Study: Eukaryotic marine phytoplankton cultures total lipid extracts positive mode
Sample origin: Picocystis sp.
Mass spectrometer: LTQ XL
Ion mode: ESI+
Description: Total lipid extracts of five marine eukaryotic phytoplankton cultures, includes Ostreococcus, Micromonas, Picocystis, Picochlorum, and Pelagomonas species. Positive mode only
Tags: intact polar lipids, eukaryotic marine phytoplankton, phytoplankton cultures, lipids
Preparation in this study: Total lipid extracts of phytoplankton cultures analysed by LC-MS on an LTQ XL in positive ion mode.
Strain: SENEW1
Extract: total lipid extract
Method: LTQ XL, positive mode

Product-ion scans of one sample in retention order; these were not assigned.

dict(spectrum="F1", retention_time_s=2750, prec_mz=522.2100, peaks=[(184.011, 0.41), (185.062, 0.06), (272.876, 0.04), (340.825, 0.05), (386.941, 0.07), (404.761, 0.03), (452.803, 0.06), (454.092, 0.03), (454.910, 0.10), (474.836, 0.03), (503.315, 0.20), (504.353, 1.00), (505.405, 0.09)])

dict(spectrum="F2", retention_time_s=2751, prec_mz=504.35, peaks=[(163.036, 0.05), (265.222, 0.03), (309.375, 0.05), (444.328, 0.25), (445.208, 1.00), (446.249, 0.11)])

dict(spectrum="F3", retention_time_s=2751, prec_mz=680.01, peaks=[(476.853, 0.03), (495.338, 0.03), (542.673, 0.05), (543.728, 0.04), (544.624, 0.10), (610.709, 0.08), (611.662, 0.03), (612.724, 0.12), (619.263, 0.21), (620.313, 0.10), (621.263, 0.06), (622.606, 0.03), (623.458, 0.03), (632.721, 0.03), (634.641, 0.04), (661.195, 0.15), (662.785, 0.10), (663.440, 1.00)])

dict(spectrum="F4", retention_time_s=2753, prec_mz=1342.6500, peaks=[(495.459, 0.31), (663.403, 0.86), (923.646, 0.27), (1137.551, 0.44), (1146.694, 0.55), (1151.921, 0.69), (1199.523, 0.36), (1205.062, 0.43), (1249.874, 0.26), (1250.484, 0.23), (1282.601, 0.23), (1292.480, 0.31), (1295.732, 0.70), (1305.741, 0.36), (1308.883, 1.00), (1319.566, 0.28), (1323.233, 0.41), (1331.755, 0.51)])

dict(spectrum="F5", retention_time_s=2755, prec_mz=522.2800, peaks=[(183.989, 0.33), (185.065, 0.03), (272.892, 0.03), (340.828, 0.04), (386.829, 0.03), (452.781, 0.05), (454.042, 0.02), (454.872, 0.09), (503.531, 0.20), (504.380, 1.00), (505.416, 0.14)])

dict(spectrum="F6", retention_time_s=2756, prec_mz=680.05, peaks=[(495.258, 0.02), (496.211, 0.03), (497.047, 0.02), (542.608, 0.05), (544.655, 0.11), (562.752, 0.04), (610.708, 0.08), (611.568, 0.03), (612.781, 0.07), (619.160, 0.19), (620.246, 0.07), (621.246, 0.05), (623.265, 0.02), (632.741, 0.05), (633.685, 0.03), (660.540, 0.03), (661.295, 0.04), (663.316, 1.00)])

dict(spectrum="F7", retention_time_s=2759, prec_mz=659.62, peaks=[(220.955, 0.14), (273.854, 0.14), (333.681, 0.19), (341.084, 0.19), (355.765, 0.42), (377.679, 0.24), (385.054, 0.20), (421.686, 0.17), (516.168, 0.14), (516.955, 0.14), (522.722, 0.15), (524.804, 1.00), (525.831, 0.17), (590.763, 0.24), (606.748, 0.18), (628.763, 0.15), (641.438, 0.20), (642.430, 0.20)])

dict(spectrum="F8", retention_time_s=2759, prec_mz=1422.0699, peaks=[(1150.203, 0.20), (1238.532, 0.47), (1244.174, 0.32), (1284.162, 0.27), (1304.349, 0.62), (1308.260, 0.34), (1326.070, 0.44), (1344.580, 0.39), (1352.654, 1.00), (1359.202, 0.20), (1360.479, 0.23), (1363.384, 0.23), (1375.577, 0.49), (1386.771, 0.37), (1391.620, 0.20), (1397.929, 0.32), (1403.394, 0.36), (1404.370, 0.51)])

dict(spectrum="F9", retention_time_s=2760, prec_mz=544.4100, peaks=[(184.059, 0.52), (185.082, 0.06), (272.946, 0.03), (293.074, 0.04), (406.791, 0.09), (407.754, 0.03), (408.848, 0.30), (416.697, 0.04), (474.803, 0.12), (476.043, 0.04), (476.883, 0.14), (483.134, 0.04), (484.232, 0.20), (485.219, 0.58), (486.209, 0.14), (525.320, 0.22), (526.281, 1.00), (527.300, 0.26)])

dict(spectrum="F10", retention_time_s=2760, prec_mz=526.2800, peaks=[(143.018, 0.08), (163.128, 0.08), (166.064, 0.16), (171.157, 0.07), (180.976, 1.00), (199.240, 0.10), (203.180, 0.08), (215.237, 0.06), (226.161, 0.13), (269.331, 0.07), (270.314, 0.08), (333.373, 0.09), (421.504, 0.11), (426.336, 0.06), (467.290, 0.21), (491.293, 0.07), (508.136, 0.06), (509.252, 0.10)])

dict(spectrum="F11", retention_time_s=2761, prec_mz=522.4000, peaks=[(184.006, 0.27), (340.789, 0.02), (386.873, 0.03), (452.764, 0.03), (454.813, 0.04), (503.473, 0.12), (504.354, 1.00), (505.330, 0.16)])

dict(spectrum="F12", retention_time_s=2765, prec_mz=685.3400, peaks=[(266.972, 0.04), (325.031, 0.05), (341.002, 0.43), (342.087, 0.14), (354.988, 0.22), (356.227, 0.08), (428.959, 1.00), (430.050, 0.39), (431.005, 0.20), (467.486, 0.05), (502.657, 0.05), (548.798, 0.04), (615.681, 0.08), (616.758, 0.08), (617.719, 0.04), (638.966, 0.05), (666.134, 0.04), (667.269, 0.11)])

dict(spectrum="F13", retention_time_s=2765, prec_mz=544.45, peaks=[(183.989, 0.42), (185.105, 0.05), (272.892, 0.02), (406.791, 0.05), (408.207, 0.04), (408.919, 0.21), (475.887, 0.02), (476.740, 0.12), (484.335, 0.13), (485.248, 0.51), (486.237, 0.16), (498.989, 0.02), (525.389, 0.25), (526.297, 1.00), (527.287, 0.24)])

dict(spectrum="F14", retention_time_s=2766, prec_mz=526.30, peaks=[(156.963, 0.08), (166.087, 0.07), (177.000, 0.04), (180.991, 1.00), (182.090, 0.04), (199.028, 0.04), (245.185, 0.03), (269.239, 0.03), (275.136, 0.05), (412.938, 0.09), (452.297, 0.04), (467.331, 0.24), (468.091, 0.03), (468.928, 0.04), (484.151, 0.06), (487.734, 0.07), (490.882, 0.14), (498.174, 0.06)])

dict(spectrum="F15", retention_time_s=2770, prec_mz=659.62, peaks=[(221.099, 0.18), (243.061, 0.14), (265.137, 0.13), (295.357, 0.12), (341.095, 0.17), (353.064, 0.10), (355.761, 0.25), (385.199, 0.12), (399.652, 0.19), (459.230, 0.10), (516.099, 0.19), (516.901, 0.10), (522.633, 0.11), (524.870, 1.00), (590.721, 0.18), (606.889, 0.27), (641.374, 0.11), (642.637, 0.21)])

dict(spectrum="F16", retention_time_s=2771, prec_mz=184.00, peaks=[(60.050, 0.16), (85.997, 1.00), (87.007, 0.05), (124.845, 0.32), (166.030, 0.07)])

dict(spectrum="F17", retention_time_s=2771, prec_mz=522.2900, peaks=[(183.999, 0.25), (452.763, 0.02), (454.847, 0.03), (503.502, 0.07), (504.347, 1.00), (505.312, 0.11)])

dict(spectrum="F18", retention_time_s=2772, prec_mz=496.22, peaks=[(183.995, 0.28), (358.745, 0.03), (378.831, 0.03), (383.177, 0.03), (426.863, 0.09), (427.750, 0.02), (428.890, 0.05), (439.130, 0.27), (440.195, 0.10), (477.426, 0.04), (478.299, 1.00), (479.374, 0.07)])

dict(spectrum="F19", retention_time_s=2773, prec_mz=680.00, peaks=[(408.755, 0.03), (496.546, 0.03), (542.631, 0.09), (544.123, 0.11), (544.747, 0.19), (552.653, 0.03), (610.781, 0.16), (611.943, 0.12), (612.709, 0.11), (619.257, 0.26), (620.321, 0.07), (621.330, 0.08), (632.656, 0.04), (633.826, 0.03), (634.841, 0.03), (661.251, 0.09), (662.849, 0.41), (663.468, 1.00)])

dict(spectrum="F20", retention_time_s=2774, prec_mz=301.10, peaks=[(170.958, 1.00), (172.009, 0.03), (188.978, 0.90), (190.050, 0.14)])

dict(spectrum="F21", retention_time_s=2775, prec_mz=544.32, peaks=[(184.046, 0.33), (185.114, 0.03), (406.731, 0.04), (408.301, 0.04), (408.949, 0.11), (416.912, 0.02), (428.751, 0.02), (474.733, 0.06), (476.762, 0.06), (483.163, 0.02), (484.575, 0.11), (485.268, 0.55), (486.265, 0.15), (525.233, 0.09), (526.293, 1.00), (527.329, 0.20)])

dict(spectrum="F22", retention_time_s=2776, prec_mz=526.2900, peaks=[(161.158, 0.04), (175.181, 0.04), (180.981, 1.00), (185.130, 0.10), (187.046, 0.09), (198.956, 0.05), (201.105, 0.07), (202.951, 0.05), (235.066, 0.19), (275.194, 0.10), (303.946, 0.05), (333.084, 0.04), (440.971, 0.04), (467.534, 0.11), (468.397, 0.11), (482.514, 0.04), (485.679, 0.07), (507.988, 0.15)])

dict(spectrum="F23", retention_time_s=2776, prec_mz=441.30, peaks=[(171.021, 0.08), (304.800, 0.07), (315.165, 1.00), (316.122, 0.19), (321.111, 0.08), (324.809, 0.11), (328.182, 0.08), (372.850, 0.30), (373.815, 0.06), (380.743, 0.17), (382.874, 0.24), (384.032, 0.19), (385.027, 0.06), (394.741, 0.09), (395.349, 0.09), (413.245, 0.05), (422.946, 0.22), (424.283, 0.07)])

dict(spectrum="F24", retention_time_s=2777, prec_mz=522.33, peaks=[(184.025, 0.22), (503.360, 0.05), (504.356, 1.00), (505.425, 0.12)])

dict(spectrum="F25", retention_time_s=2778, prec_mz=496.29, peaks=[(184.069, 0.28), (383.064, 0.04), (426.751, 0.02), (427.895, 0.02), (428.884, 0.03), (439.113, 0.16), (440.161, 0.07), (478.290, 1.00), (479.291, 0.09)])

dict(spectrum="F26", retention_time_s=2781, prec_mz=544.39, peaks=[(184.072, 0.27), (185.118, 0.02), (406.809, 0.03), (408.816, 0.10), (474.772, 0.04), (476.786, 0.05), (485.142, 0.52), (486.218, 0.11), (525.342, 0.08), (526.295, 1.00), (527.332, 0.23)])

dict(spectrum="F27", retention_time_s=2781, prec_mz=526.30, peaks=[(152.077, 0.03), (162.888, 0.05), (165.976, 0.04), (171.060, 0.06), (180.952, 1.00), (184.094, 0.03), (187.014, 0.05), (191.058, 0.05), (203.144, 0.04), (214.919, 0.02), (221.952, 0.03), (228.997, 0.04), (268.284, 0.02), (269.164, 0.19), (287.105, 0.04), (383.136, 0.05), (467.328, 0.12), (468.446, 0.04)])

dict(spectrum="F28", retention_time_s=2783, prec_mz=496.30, peaks=[(183.991, 0.26), (383.186, 0.03), (426.801, 0.04), (439.132, 0.12), (440.177, 0.05), (477.347, 0.02), (478.316, 1.00), (479.255, 0.06)])

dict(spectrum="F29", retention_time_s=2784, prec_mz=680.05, peaks=[(539.176, 0.03), (542.699, 0.06), (544.322, 0.24), (567.022, 0.03), (610.641, 0.15), (611.722, 0.04), (612.694, 0.11), (618.759, 0.03), (619.402, 0.13), (620.397, 0.07), (621.294, 0.02), (623.191, 0.05), (624.396, 0.03), (632.806, 0.02), (633.805, 0.03), (661.068, 0.12), (662.775, 0.25), (663.402, 1.00)])

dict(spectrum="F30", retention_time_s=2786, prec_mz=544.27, peaks=[(184.002, 0.24), (408.877, 0.07), (474.801, 0.03), (484.335, 0.04), (485.207, 0.37), (486.194, 0.07), (525.272, 0.06), (526.329, 1.00), (527.358, 0.17)])

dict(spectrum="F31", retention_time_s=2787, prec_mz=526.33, peaks=[(157.024, 0.06), (162.978, 0.05), (165.927, 0.04), (169.001, 0.06), (170.960, 0.05), (180.928, 1.00), (183.850, 0.02), (199.062, 0.04), (201.047, 0.03), (203.069, 0.06), (223.168, 0.02), (269.226, 0.18), (287.193, 0.03), (467.214, 0.11), (507.059, 0.03)])

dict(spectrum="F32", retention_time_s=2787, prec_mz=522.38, peaks=[(183.990, 0.22), (504.286, 1.00), (505.337, 0.14)])

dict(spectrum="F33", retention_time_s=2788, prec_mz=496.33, peaks=[(184.010, 0.25), (383.022, 0.03), (426.876, 0.03), (428.753, 0.02), (439.132, 0.10), (440.180, 0.04), (478.297, 1.00), (479.297, 0.08)])

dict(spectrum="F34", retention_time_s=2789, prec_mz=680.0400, peaks=[(542.604, 0.05), (543.600, 0.03), (544.521, 0.16), (552.617, 0.02), (562.655, 0.02), (610.705, 0.11), (611.897, 0.03), (612.710, 0.07), (619.347, 0.12), (620.357, 0.05), (623.084, 0.04), (632.784, 0.03), (660.768, 0.03), (661.477, 0.03), (663.288, 1.00)])

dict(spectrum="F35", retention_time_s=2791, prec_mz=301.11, peaks=[(170.915, 0.90), (171.967, 0.10), (188.990, 1.00), (190.116, 0.02)])

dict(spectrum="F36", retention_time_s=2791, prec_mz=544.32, peaks=[(184.050, 0.22), (406.870, 0.02), (408.879, 0.05), (474.795, 0.03), (476.877, 0.02), (484.196, 0.02), (485.227, 0.29), (486.253, 0.07), (525.434, 0.07), (526.266, 1.00), (527.299, 0.13)])

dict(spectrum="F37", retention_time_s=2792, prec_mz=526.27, peaks=[(157.051, 0.02), (163.015, 0.03), (166.139, 0.04), (171.158, 0.07), (179.098, 0.04), (180.941, 1.00), (182.060, 0.06), (185.126, 0.04), (191.093, 0.04), (211.957, 0.02), (213.100, 0.02), (235.074, 0.04), (240.103, 0.03), (269.328, 0.26), (273.282, 0.03), (373.289, 0.03), (391.194, 0.02), (467.193, 0.17)])

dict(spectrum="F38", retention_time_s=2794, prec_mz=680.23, peaks=[(542.699, 0.03), (544.494, 0.11), (610.648, 0.03), (611.870, 0.02), (612.811, 0.03), (620.459, 0.03), (623.003, 0.04), (661.211, 0.03), (662.791, 0.11), (663.453, 1.00)])

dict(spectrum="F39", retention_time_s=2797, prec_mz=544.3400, peaks=[(184.010, 0.23), (408.725, 0.04), (474.752, 0.02), (476.855, 0.02), (484.500, 0.03), (485.294, 0.23), (486.242, 0.04), (525.295, 0.03), (526.286, 1.00), (527.296, 0.19)])

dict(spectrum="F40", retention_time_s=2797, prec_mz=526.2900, peaks=[(157.126, 0.02), (165.968, 0.02), (172.028, 0.02), (175.126, 0.04), (179.125, 0.03), (181.066, 1.00), (181.871, 0.03), (184.008, 0.06), (185.118, 0.08), (194.912, 0.05), (199.054, 0.04), (234.985, 0.12), (241.164, 0.03), (269.306, 0.17), (270.225, 0.04), (437.215, 0.02), (467.245, 0.13), (494.205, 0.03)])

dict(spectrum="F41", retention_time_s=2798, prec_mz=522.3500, peaks=[(184.002, 0.23), (503.465, 0.09), (504.329, 1.00), (505.330, 0.11)])

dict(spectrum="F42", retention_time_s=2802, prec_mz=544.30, peaks=[(183.994, 0.22), (408.850, 0.04), (474.762, 0.02), (484.533, 0.04), (485.277, 0.17), (486.215, 0.03), (525.272, 0.03), (526.295, 1.00), (527.334, 0.13)])

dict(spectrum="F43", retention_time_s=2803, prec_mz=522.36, peaks=[(184.045, 0.22), (503.344, 0.10), (504.350, 1.00), (505.390, 0.11)])

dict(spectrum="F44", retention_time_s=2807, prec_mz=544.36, peaks=[(183.998, 0.25), (408.820, 0.02), (485.250, 0.12), (486.224, 0.04), (526.270, 1.00), (527.297, 0.20)])

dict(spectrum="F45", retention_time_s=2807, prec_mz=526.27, peaks=[(145.169, 0.02), (156.952, 0.05), (163.077, 0.05), (166.103, 0.05), (171.196, 0.09), (180.978, 1.00), (185.112, 0.04), (189.164, 0.04), (199.071, 0.12), (201.129, 0.02), (203.134, 0.03), (234.994, 0.10), (269.197, 0.28), (287.099, 0.08), (467.233, 0.21), (468.156, 0.05), (469.061, 0.03), (486.933, 0.02)])

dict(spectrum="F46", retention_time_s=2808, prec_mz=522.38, peaks=[(184.065, 0.23), (503.302, 0.14), (504.307, 1.00), (505.348, 0.11)])

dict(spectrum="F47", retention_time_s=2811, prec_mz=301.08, peaks=[(153.143, 0.03), (170.915, 0.84), (171.967, 0.08), (188.984, 1.00), (189.937, 0.10)])

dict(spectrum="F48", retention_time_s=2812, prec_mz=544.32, peaks=[(184.039, 0.22), (408.814, 0.03), (484.290, 0.03), (485.256, 0.08), (486.272, 0.02), (526.267, 1.00), (527.361, 0.22)])

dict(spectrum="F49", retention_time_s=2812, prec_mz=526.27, peaks=[(157.090, 0.07), (162.960, 0.04), (165.952, 0.04), (170.924, 0.03), (178.943, 0.02), (180.976, 1.00), (182.011, 0.04), (185.205, 0.04), (198.993, 0.05), (203.131, 0.06), (213.095, 0.05), (235.104, 0.10), (240.131, 0.02), (269.151, 0.08), (270.253, 0.02), (467.286, 0.14), (497.128, 0.02)])

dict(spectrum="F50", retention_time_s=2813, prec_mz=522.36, peaks=[(183.994, 0.25), (454.840, 0.02), (503.320, 0.19), (504.348, 1.00), (505.341, 0.09)])

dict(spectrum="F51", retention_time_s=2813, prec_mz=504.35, peaks=[(162.982, 0.04), (180.999, 0.02), (309.273, 0.06), (443.180, 0.02), (444.244, 0.16), (445.202, 1.00), (446.271, 0.13)])

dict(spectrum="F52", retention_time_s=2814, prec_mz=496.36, peaks=[(183.967, 0.25), (439.150, 0.03), (478.290, 1.00), (479.333, 0.10)])

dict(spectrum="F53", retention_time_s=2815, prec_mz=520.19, peaks=[(183.987, 0.23), (460.267, 0.09), (501.519, 0.11), (502.300, 1.00), (503.228, 0.05)])

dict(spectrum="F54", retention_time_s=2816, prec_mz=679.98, peaks=[(408.773, 0.03), (476.855, 0.02), (542.460, 0.12), (543.336, 0.02), (544.219, 0.19), (552.694, 0.03), (562.737, 0.02), (610.775, 0.09), (612.089, 0.05), (612.710, 0.08), (619.233, 0.12), (620.382, 0.02), (622.431, 0.04), (623.307, 0.06), (632.815, 0.03), (634.876, 0.03), (661.395, 0.10), (663.323, 1.00)])

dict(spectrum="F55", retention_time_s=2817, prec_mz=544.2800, peaks=[(184.009, 0.20), (484.280, 0.03), (485.215, 0.07), (525.422, 0.04), (526.339, 1.00), (527.410, 0.14)])

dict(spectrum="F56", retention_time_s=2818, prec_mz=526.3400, peaks=[(156.945, 0.03), (163.026, 0.03), (166.021, 0.05), (171.109, 0.04), (180.957, 1.00), (181.966, 0.08), (199.138, 0.06), (235.041, 0.05), (269.216, 0.15), (467.106, 0.11), (484.369, 0.02), (508.792, 0.03), (511.314, 0.02)])

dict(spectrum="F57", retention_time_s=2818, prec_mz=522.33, peaks=[(183.936, 0.29), (185.064, 0.03), (454.762, 0.02), (502.657, 0.02), (503.329, 0.33), (504.313, 1.00), (505.313, 0.09)])

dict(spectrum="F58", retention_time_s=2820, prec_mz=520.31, peaks=[(183.980, 0.23), (460.199, 0.07), (461.191, 0.02), (502.264, 1.00), (503.313, 0.13)])

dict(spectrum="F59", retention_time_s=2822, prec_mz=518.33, peaks=[(184.037, 0.20), (380.734, 0.02), (382.893, 0.03), (390.954, 0.03), (450.870, 0.05), (459.236, 1.00), (460.188, 0.17), (499.182, 0.03), (500.250, 0.44), (501.297, 0.06)])

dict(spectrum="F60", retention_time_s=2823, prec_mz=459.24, peaks=[(146.906, 0.51), (177.000, 0.03), (239.244, 0.02), (313.233, 1.00), (314.291, 0.17), (336.083, 0.03), (390.716, 0.02), (415.175, 0.28), (416.126, 0.03), (423.177, 0.03)])

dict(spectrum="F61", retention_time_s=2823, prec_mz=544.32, peaks=[(184.014, 0.20), (484.431, 0.03), (485.252, 0.06), (526.285, 1.00), (527.262, 0.14)])

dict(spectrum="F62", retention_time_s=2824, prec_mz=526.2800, peaks=[(152.125, 0.02), (162.954, 0.02), (171.116, 0.04), (181.018, 1.00), (189.029, 0.02), (198.868, 0.02), (203.112, 0.06), (227.151, 0.03), (235.058, 0.12), (242.234, 0.02), (269.279, 0.15), (467.121, 0.17), (468.247, 0.02), (507.521, 0.02), (509.274, 0.02)])

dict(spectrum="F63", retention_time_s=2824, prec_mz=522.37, peaks=[(184.023, 0.32), (184.985, 0.03), (454.783, 0.03), (503.330, 0.56), (504.339, 1.00), (505.372, 0.10)])

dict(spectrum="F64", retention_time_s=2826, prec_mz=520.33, peaks=[(184.041, 0.28), (460.265, 0.07), (501.465, 0.08), (502.323, 1.00), (503.307, 0.15)])

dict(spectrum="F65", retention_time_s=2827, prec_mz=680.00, peaks=[(542.436, 0.17), (543.371, 0.05), (544.535, 0.14), (564.625, 0.03), (610.722, 0.12), (611.770, 0.03), (612.774, 0.09), (619.264, 0.10), (620.513, 0.04), (621.373, 0.04), (622.770, 0.04), (623.482, 0.03), (632.899, 0.07), (655.700, 0.03), (660.495, 0.05), (661.407, 0.07), (662.772, 0.14), (663.392, 1.00)])

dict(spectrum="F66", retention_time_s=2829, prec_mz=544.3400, peaks=[(183.978, 0.21), (408.883, 0.02), (484.227, 0.04), (485.239, 0.06), (526.230, 1.00), (527.250, 0.23)])

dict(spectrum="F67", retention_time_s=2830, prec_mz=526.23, peaks=[(157.064, 0.05), (159.046, 0.03), (166.052, 0.03), (166.964, 0.03), (171.060, 0.04), (181.023, 1.00), (183.987, 0.03), (185.066, 0.07), (187.092, 0.04), (199.048, 0.03), (203.110, 0.04), (226.957, 0.02), (235.018, 0.05), (242.028, 0.02), (269.274, 0.17), (467.218, 0.17), (468.517, 0.02)])

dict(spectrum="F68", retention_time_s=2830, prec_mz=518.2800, peaks=[(183.968, 0.18), (380.929, 0.03), (382.713, 0.03), (390.720, 0.02), (450.877, 0.05), (459.201, 1.00), (460.189, 0.17), (499.346, 0.05), (500.274, 0.53), (501.274, 0.08)])

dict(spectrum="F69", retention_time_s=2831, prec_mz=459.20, peaks=[(146.912, 0.50), (313.267, 1.00), (314.208, 0.17), (415.169, 0.40)])

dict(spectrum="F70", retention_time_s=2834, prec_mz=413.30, peaks=[(170.897, 0.08), (188.914, 0.11), (301.067, 1.00), (302.150, 0.16), (344.781, 0.07), (352.980, 0.03)])

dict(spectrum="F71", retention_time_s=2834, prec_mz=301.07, peaks=[(170.989, 0.62), (172.006, 0.11), (188.880, 1.00), (190.089, 0.04)])

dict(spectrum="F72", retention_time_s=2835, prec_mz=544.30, peaks=[(184.025, 0.24), (408.925, 0.02), (484.238, 0.06), (485.270, 0.06), (525.586, 0.12), (526.295, 1.00), (527.349, 0.15)])

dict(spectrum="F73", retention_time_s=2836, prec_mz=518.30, peaks=[(183.981, 0.23), (390.865, 0.03), (400.792, 0.02), (448.832, 0.02), (450.819, 0.05), (459.242, 1.00), (460.203, 0.15), (499.352, 0.04), (500.282, 0.72), (501.223, 0.07)])

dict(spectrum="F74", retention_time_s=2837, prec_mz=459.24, peaks=[(146.944, 0.45), (176.907, 0.04), (257.210, 0.03), (313.206, 1.00), (314.272, 0.14), (335.194, 0.07), (400.771, 0.05), (415.262, 0.17)])
